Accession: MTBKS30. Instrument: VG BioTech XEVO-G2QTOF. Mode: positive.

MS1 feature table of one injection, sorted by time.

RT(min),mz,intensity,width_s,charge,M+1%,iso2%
3.69,130.008,1.6e2,5,-,-,-
3.69,112.018,1.6e2,15,-,-,-
3.69,371.154,1.4e2,5,-,-,-
3.70,181.125,2.7e2,8,-,-,-
3.70,172.096,2.5e2,7,-,-,-
3.70,171.995,1.4e2,11,-,-,-
3.71,295.110,4.6e2,5,-,-,-
3.71,128.106,3.8e2,4,-,-,-
3.71,105.070,2.5e2,5,-,-,-
3.71,501.265,1.7e2,8,-,-,-
3.71,171.145,1.4e2,4,-,-,-
3.72,205.086,3.9e2,7,-,-,-
3.73,250.628,1.9e2,5,-,-,-
3.73,148.061,1.4e2,24,-,-,-
3.75,195.103,8.3e2,6,-,-,-
3.75,177.092,5.3e2,6,-,-,-
3.75,191.105,4.5e2,7,-,-,-
3.75,260.088,2.6e2,11,-,-,-
3.75,147.929,1.7e2,7,-,-,-
3.77,359.171,7.8e2,5,-,-,-
3.77,223.096,7.8e2,7,-,-,-
3.77,117.069,7.2e2,7,-,-,-
3.77,193.049,6.5e2,6,-,-,-
3.77,223.065,5.8e2,8,-,-,-
3.77,155.107,4.2e2,6,-,-,-
3.77,165.058,3.5e2,6,-,-,-
3.77,73.028,3.1e2,7,-,-,-
3.77,179.109,2.4e2,6,-,-,-
3.77,414.232,2.3e2,12,-,-,-
3.77,109.026,2.1e2,11,-,-,-
3.77,415.228,1.6e2,6,-,-,-
3.82,503.294,7.8e2,7,-,-,-
3.82,438.232,5.4e2,6,-,-,-
3.82,503.085,4.0e2,8,-,-,-
3.82,525.218,4.0e2,8,-,-,-
3.82,227.126,3.6e2,9,-,-,-
3.82,203.178,3.1e2,8,-,-,-
3.82,355.099,2.0e2,13,-,-,-
3.82,811.353,1.9e2,6,-,-,-
3.82,246.988,1.8e2,14,-,-,-
3.82,176.067,1.7e2,8,-,-,-
3.82,887.330,1.3e2,7,-,-,-
3.83,503.098,2.4e2,10,-,-,-
3.83,601.237,1.6e2,12,-,-,-
3.85,545.234,4.4e2,9,-,-,-
3.85,167.106,3.9e2,10,-,-,-
3.85,111.078,2.0e2,8,-,-,-
3.85,93.070,1.7e2,4,-,-,-
3.86,153.128,8.0e2,4,-,-,-
3.86,189.092,7.8e2,4,-,-,-
3.86,107.086,4.1e2,9,-,-,-
3.86,149.096,1.7e2,24,-,-,-
3.86,307.010,1.7e2,13,-,-,-
3.86,165.090,1.6e2,11,-,-,-
3.86,542.224,1.6e2,6,-,-,-
3.86,317.064,1.4e2,4,-,-,-
3.87,219.085,4.5e2,4,-,-,-
3.87,607.273,2.5e2,12,-,-,-
3.88,422.201,6.7e2,7,-,-,-
3.88,207.100,6.7e2,9,1,15,-
3.88,606.288,5.3e2,9,-,-,-
3.88,625.367,3.8e2,9,1,25,-
3.88,583.235,2.8e2,7,-,-,-
3.88,501.269,2.5e2,9,-,-,-
3.88,601.223,2.1e2,25,-,-,-
3.88,584.228,1.9e2,8,-,-,-
3.88,125.096,1.3e2,6,-,-,-
3.90,583.217,7.6e2,7,-,-,-
3.90,413.223,7.2e2,7,-,-,-
3.90,207.135,1.8e2,9,-,-,-
3.92,626.296,4.7e2,8,-,-,-
3.92,215.130,3.8e2,6,-,-,-
3.92,499.252,3.1e2,9,-,-,-
3.92,309.121,3.1e2,7,-,-,-
3.92,476.208,2.0e2,7,-,-,-
3.96,477.198,2.8e2,5,-,-,-
3.96,626.304,2.8e2,6,-,-,-
3.96,121.065,1.9e2,39,-,-,-
3.96,293.098,1.6e2,8,-,-,-
3.97,425.297,4.7e2,3,-,-,-
3.97,599.225,3.6e2,5,-,-,-
3.97,217.159,2.9e2,7,-,-,-
3.97,609.274,1.4e2,8,-,-,-
3.97,166.088,1.4e2,11,-,-,-
3.98,544.160,4.7e2,3,-,-,-
3.98,330.132,2.1e2,8,-,-,-
3.98,363.155,2.1e2,6,-,-,-
3.98,219.151,1.6e2,4,-,-,-
4.00,182.080,4.5e2,4,-,-,-
4.00,506.200,4.0e2,4,-,-,-
4.00,234.075,3.6e2,5,-,-,-
4.00,578.198,2.7e2,4,-,-,-
4.00,551.257,2.5e2,4,-,-,-
4.00,199.144,2.2e2,5,-,-,-
4.00,182.982,1.6e2,4,-,-,-
4.00,151.077,1.4e2,9,-,-,-
4.01,169.085,7.2e2,5,-,-,-
4.01,569.243,5.9e2,6,-,-,-
4.01,533.219,4.1e2,2,-,-,-
4.01,316.059,3.5e2,3,-,-,-
4.01,151.074,2.9e2,5,-,-,-
4.01,453.261,1.9e2,3,-,-,-
4.01,131.048,1.7e2,3,-,-,-
4.01,489.285,1.5e2,4,-,-,-
4.01,412.227,1.4e2,9,-,-,-
4.02,498.254,5.6e2,9,1,29,-
4.02,135.081,5.0e2,11,-,-,-
4.02,163.036,4.4e2,8,-,-,-
4.02,321.143,3.0e2,9,-,-,-
4.02,135.116,1.8e2,3,-,-,-
4.02,295.098,1.7e2,4,-,-,-
4.02,199.131,1.6e2,5,-,-,-
4.02,301.028,1.5e2,4,-,-,-
4.03,358.205,6.2e2,5,-,-,-
4.03,590.278,3.2e2,4,-,-,-
4.03,441.305,2.6e2,5,-,-,-
4.03,448.124,2.5e2,7,-,-,-
4.03,235.171,2.4e2,3,-,-,-
4.03,225.148,2.2e2,7,-,-,-
4.03,585.242,1.7e2,6,-,-,-
4.03,195.066,1.5e2,7,-,-,-
4.03,485.240,1.3e2,9,-,-,-
4.04,375.182,8.6e2,8,-,-,-
4.04,130.965,4.4e2,4,-,-,-
4.04,459.306,4.0e2,4,-,-,-
4.04,498.270,2.2e2,3,-,-,-
4.04,154.991,1.8e2,17,-,-,-
4.04,155.106,1.7e2,11,-,-,-
4.04,435.164,1.3e2,4,-,-,-
4.04,706.274,3.2e2,4,-,-,-
4.04,130.007,2.2e2,6,-,-,-
4.04,355.105,1.6e2,8,-,-,-
4.04,251.161,1.3e2,15,-,-,-
4.05,182.191,5.0e2,5,-,-,-
4.05,585.230,2.4e2,7,-,-,-
4.05,251.133,1.8e2,12,-,-,-
4.05,139.112,1.4e2,16,-,-,-
4.08,325.113,8.6e2,6,-,-,-
4.08,583.215,5.3e2,6,-,-,-
4.08,463.323,4.7e2,6,1,21,-
4.08,116.069,3.8e2,6,-,-,-
4.08,573.239,2.2e2,9,-,-,-
4.08,654.256,2.2e2,6,-,-,-
4.08,161.130,1.9e2,16,-,-,-
4.08,202.171,1.8e2,8,-,-,-
4.08,325.093,1.3e2,11,-,-,-
4.10,753.329,7.9e2,6,-,-,-
4.10,209.116,3.7e2,11,-,-,-
4.10,541.212,3.1e2,7,-,-,-
4.10,95.085,2.1e2,6,-,-,-
4.10,107.085,1.6e2,30,-,-,-
4.10,141.089,1.3e2,7,-,-,-
4.12,226.178,4.7e2,4,-,-,-
4.12,158.003,2.8e2,18,-,-,-
4.12,159.120,1.9e2,8,-,-,-
4.12,181.122,1.9e2,10,-,-,-
4.12,469.254,1.6e2,12,-,-,-
4.12,171.995,1.3e2,7,-,-,-
4.14,314.139,7.2e2,11,-,-,-
4.14,237.186,4.9e2,12,-,-,-
4.14,231.051,3.3e2,8,-,-,-
4.14,609.303,3.1e2,6,-,-,-
4.14,431.204,2.6e2,9,-,-,-
4.14,592.276,2.2e2,10,-,-,-
4.14,503.263,1.6e2,11,-,-,-
4.15,175.148,7.5e2,3,-,-,-
4.15,624.279,6.6e2,11,-,-,-
4.15,624.298,3.3e2,5,-,-,-
4.15,112.018,2.7e2,7,-,-,-
4.15,220.179,2.0e2,15,-,-,-
4.15,199.147,1.9e2,7,-,-,-
4.15,182.984,1.4e2,7,-,-,-
4.16,203.180,8.2e2,10,-,-,-
4.16,147.118,3.0e2,12,-,-,-
4.16,449.222,2.2e2,11,-,-,-
4.16,119.087,2.1e2,8,-,-,-
4.16,153.126,1.3e2,6,-,-,-
4.17,565.194,3.1e2,8,-,-,-
4.21,565.215,5.1e2,7,-,-,-
4.22,317.068,4.7e2,7,-,-,-
4.22,666.405,4.4e2,5,-,-,-
4.22,622.355,2.4e2,7,-,-,-
4.22,639.378,2.3e2,5,-,-,-
4.22,612.171,1.6e2,9,-,-,-
4.24,145.050,6.9e2,7,-,-,-
4.24,259.081,6.8e2,7,-,-,-
4.24,163.060,6.1e2,8,-,-,-
4.24,237.182,5.1e2,11,-,-,-
4.24,143.106,4.8e2,5,-,-,-
4.24,419.187,3.8e2,6,-,-,-
4.24,626.179,3.8e2,4,-,-,-
4.24,325.115,3.0e2,7,-,-,-
4.24,203.183,2.1e2,9,-,-,-
4.24,145.102,1.8e2,10,-,-,-
4.24,819.223,1.8e2,8,-,-,-
4.24,551.190,1.4e2,8,-,-,-
4.26,622.268,6.9e2,4,-,-,-
4.26,591.280,4.5e2,12,-,-,-
4.26,127.038,4.2e2,4,-,-,-
4.26,163.043,3.6e2,6,-,-,-
